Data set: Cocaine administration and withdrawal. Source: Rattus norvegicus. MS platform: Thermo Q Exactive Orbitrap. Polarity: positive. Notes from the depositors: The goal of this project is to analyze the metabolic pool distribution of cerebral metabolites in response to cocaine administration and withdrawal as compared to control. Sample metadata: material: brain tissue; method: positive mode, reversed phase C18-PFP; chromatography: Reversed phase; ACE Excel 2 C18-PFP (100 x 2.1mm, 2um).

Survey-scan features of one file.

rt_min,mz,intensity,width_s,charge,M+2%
0.63,958.4,4.0e4,3,-,-
0.63,866.0,4.0e4,2,-,-
0.63,982.0,3.9e4,3,1,-
0.63,642.4,3.9e4,5,-,-
0.63,568.9,3.8e4,2,-,-
0.63,712.2,3.8e4,4,-,-
0.63,937.7,3.7e4,4,-,-
0.63,683.8,3.7e4,3,-,-
0.63,810.5,3.7e4,5,-,-
0.63,592.4,3.7e4,5,-,-
0.63,957.8,3.6e4,3,-,-
0.63,800.8,3.6e4,3,-,-
0.63,947.0,3.5e4,5,-,-
0.63,786.6,3.5e4,3,-,-
0.63,844.1,3.5e4,3,-,-
0.63,570.3,3.5e4,5,-,-
0.63,551.1,3.4e4,7,-,-
0.63,797.4,3.4e4,4,-,-
0.63,707.9,3.4e4,4,-,-
0.63,954.2,3.3e4,4,-,-
0.63,944.9,3.1e4,3,-,-
0.63,587.0,2.9e4,5,-,-
0.63,464.8,2.9e4,3,-,-
0.63,488.0,2.9e4,3,-,-
0.64,164.1,1.1e5,1,-,-
0.64,318.1,1.0e5,1,1,-
0.64,993.7,6.0e4,4,-,-
0.64,900.9,6.0e4,2,1,-
0.64,992.8,5.7e4,3,-,-
0.64,792.0,5.2e4,3,1,-
0.64,905.6,4.9e4,3,-,-
0.64,888.8,4.8e4,4,-,-
0.64,926.3,3.9e4,4,-,-
0.64,697.3,3.3e4,3,-,-
0.64,843.0,3.3e4,2,-,-
0.64,910.0,3.2e4,4,-,-
0.64,853.6,2.7e4,4,-,-
0.64,340.8,1.1e5,1,-,-
0.64,126.1,1.0e5,1,-,-
0.64,230.9,8.3e4,1,-,-
0.64,142.1,8.0e4,2,-,-
0.64,960.9,4.7e4,5,-,-
0.64,607.0,4.6e4,6,-,-
0.64,201.2,4.4e4,10,-,-
0.64,988.6,4.1e4,3,-,-
0.64,974.9,4.1e4,1,-,-
0.64,590.9,3.4e4,4,-,-
0.64,799.3,3.3e4,4,-,-
0.64,845.9,3.0e4,2,-,-
0.65,238.1,6.2e4,2,-,-
0.65,304.8,5.0e4,2,-,-
0.65,367.2,4.7e4,1,-,-
0.65,972.0,4.4e4,1,-,-
0.65,953.5,3.9e4,3,-,-
0.65,320.8,3.1e4,4,-,-
0.65,107.9,9.7e4,1,-,-
0.65,362.0,4.1e4,2,-,-
0.66,273.0,9.5e4,2,1,12
0.66,312.7,4.2e4,2,-,-
0.66,333.1,3.9e4,3,-,-
0.66,236.9,3.2e4,2,-,-
0.66,370.2,2.8e4,5,-,-
0.67,209.0,1.1e5,2,1,-
0.67,180.1,8.5e4,3,-,-
0.67,362.7,7.1e4,2,-,-
0.67,294.3,2.9e4,4,-,-
0.67,265.1,1.1e5,2,-,-
0.67,326.8,8.2e4,1,-,-
0.67,130.3,4.8e4,5,-,-
0.67,174.2,4.3e4,2,-,-
0.67,328.7,3.7e4,3,-,-
0.68,306.1,9.0e4,3,-,-
0.68,367.8,6.3e4,3,-,-
0.68,348.9,3.7e4,3,-,-
0.68,374.8,1.1e5,2,1,-
0.68,241.1,1.0e5,2,-,-
0.68,332.1,7.5e4,2,-,-
0.68,183.1,7.0e4,2,-,-
0.68,343.8,6.1e4,2,-,-
0.68,187.1,6.0e4,4,-,-
0.68,481.8,5.8e4,2,-,-
0.68,319.8,5.7e4,3,-,-
0.68,356.1,5.7e4,2,-,-
0.68,378.0,5.2e4,3,-,-
0.68,245.9,4.6e4,2,-,-
0.68,339.1,4.5e4,2,1,-
0.68,313.8,3.4e4,4,-,-
0.68,355.3,3.3e4,3,-,-
0.68,242.2,3.2e4,3,-,-
0.69,268.1,5.3e4,2,-,-
0.69,202.0,5.2e4,4,-,-
0.69,458.5,5.2e4,2,-,-
0.69,309.2,4.7e4,4,-,-
0.69,368.9,4.3e4,2,-,-
0.69,345.0,2.8e4,4,-,-
0.70,472.8,1.2e5,2,1,-
0.70,383.7,1.2e5,2,1,-
0.70,261.1,7.3e4,3,-,-
0.70,376.7,6.8e4,2,-,-
0.70,159.1,6.6e4,3,-,-
0.70,352.9,6.4e4,3,-,-
0.70,152.4,6.3e4,4,-,-
0.70,247.2,5.1e4,7,-,-
0.70,361.0,4.1e4,5,-,-
0.70,432.8,3.8e4,3,-,-
0.71,197.0,1.1e5,2,-,-
0.71,182.1,4.7e4,4,-,-
0.71,262.1,4.2e4,2,-,-
0.71,304.3,4.0e4,2,-,-
0.71,490.0,3.9e4,3,1,-
0.71,489.3,3.9e4,2,-,-
0.71,636.3,3.6e4,2,-,-
0.71,358.8,3.4e4,3,-,-
0.71,880.7,1.0e5,2,1,-
0.71,529.5,7.1e4,3,-,-
0.71,455.0,4.0e4,4,-,-
0.71,522.8,4.0e4,2,1,-
0.71,612.4,3.5e4,3,1,-
0.71,774.2,3.5e4,2,1,-
0.71,284.0,3.3e4,3,-,-
0.71,422.9,3.0e4,3,-,-
0.71,342.1,2.8e4,5,-,-
0.72,342.8,1.2e5,4,-,-
0.72,175.2,8.8e4,2,-,-
0.72,701.9,7.4e4,3,1,22
0.72,196.0,6.9e4,2,-,-
0.72,195.0,5.8e4,4,-,-
0.72,434.8,5.2e4,3,1,-
0.72,529.8,5.1e4,3,1,-
0.72,666.8,5.0e4,3,-,-
0.72,612.6,4.7e4,3,1,-
0.73,124.3,9.6e4,12,-,-
0.73,879.9,8.4e4,2,-,-
0.73,446.0,6.2e4,2,1,-
0.73,328.1,6.1e4,3,-,-
0.73,796.8,5.0e4,3,-,-
0.73,207.1,9.5e4,3,-,-
0.73,698.8,4.6e4,3,1,-
0.73,302.9,3.5e4,4,-,-
0.74,337.0,9.9e4,2,-,-
0.74,176.1,9.1e4,3,-,-
0.74,472.0,3.2e4,3,-,-
0.75,288.0,1.1e5,2,-,-
0.75,213.8,1.0e5,3,-,-
0.75,177.0,9.4e4,3,-,-
0.75,620.0,3.5e4,3,-,-
0.75,126.0,4.0e4,10,-,-
0.75,847.1,2.8e4,3,-,-
0.76,944.7,4.6e4,3,1,28
0.76,218.2,3.1e4,2,-,-
0.76,270.8,3.0e4,2,-,-
0.77,190.1,1.0e5,2,-,-
0.77,676.9,6.3e4,6,-,-
0.77,161.1,4.8e4,3,-,-
0.78,235.2,6.0e4,2,-,-
0.78,266.1,5.8e4,2,-,-
0.78,189.1,4.8e4,3,-,-
0.78,301.9,4.5e4,7,-,-
0.78,694.6,2.9e4,2,1,-
0.78,525.7,1.2e5,2,-,-
0.78,426.8,8.6e4,2,1,-
0.78,369.9,5.7e4,2,-,-
0.78,596.8,3.8e4,2,-,-
0.78,450.7,3.4e4,3,-,-
0.78,606.0,3.1e4,3,-,-
0.79,428.8,4.5e4,3,1,-
0.79,256.1,2.8e4,2,-,-
0.79,856.4,8.9e4,3,1,-
0.79,171.1,6.7e4,5,-,-
0.79,180.3,3.6e4,3,-,-
0.80,775.7,6.6e4,3,1,20
0.81,203.1,8.6e4,3,-,-
0.81,678.8,4.6e4,3,1,-
0.81,602.2,3.5e4,3,-,-
0.81,757.7,2.8e4,5,-,-
0.82,503.8,6.3e4,3,-,-
0.82,238.1,7.1e4,7,-,-
0.82,486.0,7.1e4,3,-,-
0.82,809.9,4.1e4,2,1,-
0.83,306.1,9.7e4,3,1,-
0.84,182.0,4.3e4,13,-,-
0.85,123.1,7.2e4,3,-,-
0.85,212.1,5.8e4,2,-,-
0.86,295.1,3.6e4,2,-,-
0.86,149.2,2.9e4,11,-,-
0.87,130.2,6.5e4,3,-,-
0.87,351.2,5.6e4,2,1,14
0.87,321.9,4.4e4,2,-,-
0.87,413.7,3.8e4,2,1,-
0.88,180.1,5.2e4,8,-,-
0.88,115.2,4.5e4,9,-,-
0.88,251.2,2.9e4,5,-,-
0.88,666.1,8.8e4,3,-,-
0.88,192.1,3.8e4,5,-,-
0.89,764.8,1.2e5,2,1,13
0.89,267.2,7.0e4,2,1,-
0.89,683.3,6.6e4,3,-,-
0.89,648.7,5.0e4,2,1,-
0.90,143.2,4.5e4,7,-,-
0.90,249.1,7.1e4,3,1,-
0.91,186.1,8.6e4,14,-,-
0.91,212.1,4.4e4,2,-,-
0.91,206.1,3.0e4,5,-,-
0.91,514.8,2.9e4,3,1,18
0.91,391.1,2.8e4,2,-,-
0.92,434.0,1.0e5,2,1,8
0.93,416.8,1.1e5,2,1,6
0.93,141.1,1.1e5,2,1,-
0.93,257.1,7.1e4,2,1,-
0.93,224.1,3.6e4,8,-,-
0.93,194.1,3.0e4,3,-,-
0.93,176.3,2.9e4,3,-,-
0.93,154.1,7.3e4,2,-,-
0.93,256.2,3.5e4,2,-,-
0.93,348.2,2.9e4,2,1,-
0.94,207.1,1.1e5,2,1,-
0.94,456.0,5.8e4,2,1,-
0.94,247.2,2.7e4,2,-,-
0.95,534.0,1.2e5,2,1,-
0.95,285.8,6.0e4,4,-,-
0.95,305.0,3.6e4,3,-,-
0.96,177.9,8.7e4,3,-,-
0.96,179.0,3.6e4,4,-,-
0.97,360.7,1.0e5,2,-,-
0.97,487.0,9.2e4,2,1,-
0.97,318.9,4.0e4,2,-,-
0.97,215.8,3.7e4,4,-,-
0.98,311.9,1.2e5,2,1,-
0.99,212.1,9.4e4,2,1,-
0.99,265.1,6.6e4,3,1,-
0.99,194.9,5.6e4,2,-,-
0.99,157.1,4.2e4,4,-,-
0.99,425.0,3.6e4,2,1,25
0.99,233.0,3.4e4,5,-,-
0.99,242.6,2.9e4,2,-,-
1.00,219.1,1.0e5,3,-,-
1.00,238.1,3.5e4,4,-,-
1.01,946.1,4.4e4,2,1,-
1.01,286.1,3.3e4,1,-,-
1.01,926.7,6.3e4,5,-,-
1.01,148.1,5.7e4,5,-,-
1.01,117.2,4.2e4,5,-,-
1.02,103.2,4.9e4,19,-,-
1.02,205.1,4.6e4,5,-,-
1.02,225.0,3.8e4,2,-,-
1.03,848.0,4.1e4,4,1,-
1.04,227.5,6.3e4,3,-,-
1.04,454.2,5.5e4,3,1,-
1.04,810.8,4.5e4,4,1,19
1.04,882.0,4.5e4,5,-,-
1.04,247.1,4.4e4,2,-,-
1.05,845.4,9.1e4,2,-,-
1.05,641.6,4.6e4,2,1,-
1.06,167.1,7.4e4,3,-,-
1.06,168.1,5.8e4,6,-,-
1.06,252.1,4.2e4,2,-,-
1.06,335.9,3.9e4,1,-,-
1.07,338.8,9.7e4,2,1,-
1.07,203.2,8.6e4,2,-,-
1.07,261.9,4.6e4,2,1,-
1.07,192.2,4.2e4,2,-,-
1.07,246.2,3.2e4,2,-,-
1.08,109.1,9.6e4,2,-,-
1.08,108.3,7.3e4,3,-,-
1.08,277.0,3.0e4,2,1,-
1.08,505.5,9.6e4,2,1,-
1.08,996.7,6.7e4,2,-,-
1.08,261.0,6.0e4,2,-,-
1.08,927.9,5.7e4,2,-,-
1.08,919.3,4.4e4,2,-,-
1.08,996.0,3.2e4,3,-,-
1.08,843.4,3.2e4,1,-,-
1.08,521.1,3.0e4,2,-,-
1.08,353.8,2.8e4,2,1,20
1.09,840.7,9.3e4,2,-,-
1.09,839.9,7.5e4,3,1,-
1.09,925.4,5.3e4,2,-,-
1.09,933.6,3.6e4,1,-,-
1.09,849.3,2.9e4,2,-,-
1.09,368.7,2.8e4,1,-,-
1.10,981.1,7.4e4,2,-,-
1.10,924.3,5.0e4,3,-,-
1.10,838.9,3.6e4,2,-,-
1.10,917.5,3.4e4,3,-,-
1.10,671.7,1.1e5,3,-,-
1.10,656.3,1.1e5,2,1,15
1.10,993.3,8.0e4,2,-,-
1.10,327.8,7.8e4,3,1,-
1.10,655.4,6.6e4,2,-,-
1.10,136.2,5.1e4,2,-,-
1.10,212.9,4.0e4,1,-,-
1.10,320.5,3.1e4,2,-,-
1.10,213.9,2.8e4,2,-,-
1.10,832.6,2.7e4,2,-,-
1.11,487.8,6.7e4,1,-,-
1.11,107.2,6.0e4,2,-,-
1.11,908.6,4.8e4,2,-,-
1.11,327.4,3.6e4,3,-,-
1.11,984.2,3.1e4,3,1,-
1.11,301.8,1.2e5,1,1,-
1.11,485.4,7.8e4,1,-,-
1.11,533.8,4.3e4,1,1,-
1.11,982.2,4.0e4,2,-,-
1.12,324.8,3.6e4,1,-,-
1.12,346.9,2.8e4,2,-,-
1.13,297.0,9.8e4,2,-,-
1.13,285.9,6.8e4,2,1,-
1.13,333.8,5.6e4,1,-,-
1.13,288.9,3.1e4,2,-,-
1.13,465.1,3.0e4,1,1,16
1.13,332.5,2.9e4,2,-,-
1.13,250.1,8.0e4,2,-,-
1.13,261.2,7.7e4,2,-,-
1.13,990.2,6.9e4,5,-,-
1.13,350.0,4.6e4,5,1,-
1.13,454.1,4.6e4,6,-,-
1.13,497.6,4.5e4,4,1,-
1.13,296.4,4.3e4,2,-,-
1.13,284.7,3.7e4,2,-,-
1.13,346.0,3.4e4,3,-,-
1.13,216.2,2.8e4,7,-,-
1.14,258.1,8.3e4,2,1,-
1.14,415.7,5.4e4,2,-,-
1.14,262.1,4.5e4,2,1,-
1.14,215.2,4.5e4,2,-,-
1.14,452.3,3.0e4,2,-,-
1.14,415.2,2.9e4,3,-,-
1.14,113.2,6.0e4,3,-,-
1.14,189.1,2.9e4,2,-,-
1.15,194.8,9.6e4,4,-,-
1.16,88.2,4.3e4,4,-,-
1.16,105.1,3.8e4,9,-,-
1.17,80.3,7.9e4,5,-,-
1.18,227.4,5.0e4,8,-,-
1.18,209.1,3.4e4,4,-,-
1.18,336.3,2.9e4,2,-,-
1.19,224.1,6.9e4,9,-,-
1.20,677.5,3.0e4,5,1,20
1.21,286.4,6.1e4,2,-,-
1.21,594.2,2.7e4,3,-,-
1.22,658.6,8.1e4,3,-,-
1.22,236.0,2.8e4,3,-,-
1.23,675.8,4.4e4,4,-,-
1.23,657.3,3.6e4,3,-,-
1.23,649.3,3.3e4,5,-,-
1.23,666.5,8.7e4,2,1,13
1.23,648.8,6.9e4,3,-,-
1.23,675.2,6.0e4,3,-,-
1.24,318.0,1.1e5,2,-,-
1.24,730.2,7.7e4,3,-,-
1.24,258.1,6.9e4,2,-,-
1.24,756.2,6.0e4,3,-,-
1.24,738.3,5.7e4,1,-,-
1.24,766.3,3.9e4,2,1,-
1.24,507.2,2.8e4,2,-,-
1.25,810.7,4.7e4,3,-,-
1.25,144.3,4.0e4,5,-,-
1.25,208.1,3.1e4,6,-,-
1.25,765.5,3.0e4,3,-,-
1.25,143.2,2.9e4,19,-,-
1.26,837.3,1.0e5,2,1,15
1.26,905.3,9.3e4,3,1,-
1.26,823.4,6.1e4,2,1,-
1.26,824.1,5.7e4,2,-,-
1.26,730.0,4.8e4,4,-,-
1.26,892.0,4.1e4,3,1,-
1.26,918.6,3.8e4,3,-,-
1.26,815.7,3.7e4,2,1,-
1.26,892.8,3.5e4,3,-,-
1.26,909.0,2.9e4,3,-,-
1.26,904.4,9.9e4,2,-,-
1.26,909.6,9.4e4,3,-,-
1.26,910.3,8.6e4,3,1,16
1.26,978.4,4.9e4,3,-,-
1.26,918.1,4.1e4,3,1,-
1.26,269.3,4.0e4,2,-,-
1.26,986.9,2.8e4,2,1,-
1.27,985.6,1.2e5,3,-,-
1.27,360.2,6.0e4,2,1,-
1.27,990.6,5.8e4,3,1,-
1.27,972.8,5.3e4,4,1,-
1.27,999.5,3.0e4,2,-,-
1.27,965.7,3.0e4,2,-,-
1.28,981.9,1.0e5,3,1,-
1.28,281.9,8.2e4,2,-,-
1.28,478.2,5.9e4,2,1,6
1.28,146.2,4.2e4,16,-,-
1.28,96.1,7.7e4,7,-,-
1.28,983.4,4.8e4,2,-,-
1.28,205.2,4.2e4,2,-,-
1.28,177.2,4.0e4,2,-,-
1.29,376.2,7.3e4,2,1,-
1.29,442.1,6.4e4,2,1,-
1.29,448.7,5.4e4,2,-,-
1.29,253.1,4.2e4,2,-,-
1.29,369.0,4.0e4,2,-,-
1.29,200.1,3.3e4,3,-,-
1.29,254.2,2.9e4,2,-,-
1.29,387.1,1.1e5,2,1,-
1.29,353.0,7.9e4,2,-,-
